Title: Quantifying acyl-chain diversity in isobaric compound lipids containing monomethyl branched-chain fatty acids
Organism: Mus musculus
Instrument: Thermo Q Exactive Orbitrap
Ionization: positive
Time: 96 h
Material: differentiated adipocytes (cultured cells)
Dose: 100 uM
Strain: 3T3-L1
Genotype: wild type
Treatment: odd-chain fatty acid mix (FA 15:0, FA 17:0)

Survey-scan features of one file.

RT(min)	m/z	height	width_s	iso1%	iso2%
23.38	814.6915	2.3e6	14	63	-
23.38	878.7784	4.1e5	21	-	-
23.39	646.6489	4.6e5	7	54	-
23.39	664.6589	4.5e5	6	48	-
23.42	817.6096	3.9e6	5	63	19
23.42	840.6821	2.3e6	4	61	-
23.42	854.7020	1.1e6	5	76	26
23.42	839.6652	8.0e5	5	-	-
23.42	882.7309	7.3e5	6	-	-
23.42	833.5838	4.1e5	6	77	-
23.42	455.3149	3.8e5	7	-	-
23.42	441.2991	3.5e5	7	42	-
23.44	878.7226	1.4e6	8	54	21
23.44	1499.4091	9.2e5	4	92	76
23.44	713.5488	6.1e5	6	37	-
23.44	603.4396	5.5e5	6	-	-
23.44	467.3147	5.4e5	6	40	-
23.44	1498.4082	5.3e5	6	-	-
23.44	645.4860	5.0e5	6	52	-
23.44	535.3780	4.6e5	7	45	-
23.44	399.2520	4.2e5	6	29	-
23.44	577.4250	3.9e5	5	44	-
23.45	894.7372	1.9e6	7	56	39
23.47	786.6094	9.4e5	13	33	13
23.47	899.6945	5.2e5	8	-	-
23.48	868.7222	4.2e6	16	57	-
23.48	493.4245	2.5e6	8	44	-
23.48	852.7069	1.6e6	9	67	-
23.48	826.6920	8.2e5	8	63	-
23.48	1568.3054	7.1e5	6	117	59
23.48	668.6188	4.6e5	8	33	-
23.48	853.6059	3.5e5	10	-	-
23.49	832.7380	3.7e6	10	57	-
23.49	519.4399	3.6e6	8	34	-
23.49	849.7722	2.7e6	10	-	-
23.49	547.4713	2.6e6	8	33	-
23.49	811.6201	2.2e6	10	-	-
23.49	1542.2892	9.6e5	7	112	61
23.49	808.7010	4.0e5	12	-	-
23.51	785.6055	1.7e6	16	-	-
